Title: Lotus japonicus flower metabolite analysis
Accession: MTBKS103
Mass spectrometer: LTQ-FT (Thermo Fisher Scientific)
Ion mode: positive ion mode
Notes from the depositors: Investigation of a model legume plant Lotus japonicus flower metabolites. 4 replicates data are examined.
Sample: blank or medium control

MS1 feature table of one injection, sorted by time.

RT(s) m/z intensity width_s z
2724 229.141 1.2e3 24 -
2735 280.248 1.3e3 19 -
2736 227.154 1.1e3 6 -
2741 266.228 1.6e3 26 -
2742 436.342 1.6e3 8 -
2742 272.192 8.7e2 7 -
2745 283.175 1.2e3 6 -
2745 249.202 1.1e3 4 -
2749 217.105 1.1e3 5 -
2750 324.207 1.5e3 30 -
2755 1121.994 1.4e3 5 -
2757 249.202 1.5e3 13 -
2757 266.228 1.3e3 6 -
2761 436.342 1.7e3 8 -
2762 280.248 1.7e3 7 -
2762 229.141 1.4e3 4 -
2763 283.175 8.5e2 4 -
2777 249.202 1.0e3 9 -
2779 306.264 1.1e3 8 -
2781 280.248 1.4e3 8 -
2788 436.342 1.5e3 30 -
2790 249.202 1.3e3 8 -
2790 217.105 1.2e3 5 -
2793 272.192 1.0e3 8 -
2795 280.248 1.1e3 8 -
2796 229.141 1.0e3 6 -
2803 392.288 1.7e3 15 -
2804 239.149 1.2e3 8 -
2811 266.228 1.3e3 39 -
2812 324.207 1.6e3 8 -
2812 436.342 1.2e3 6 -
2815 280.248 1.1e3 13 -
2818 239.149 1.5e3 4 -
2825 239.149 1.2e3 4 -
2826 324.207 1.6e3 12 -
2830 322.295 1.5e3 9 -
2830 239.149 1.2e3 6 -
2837 324.207 1.5e3 8 -
2845 239.149 1.2e3 8 -
2845 432.280 8.0e2 6 -
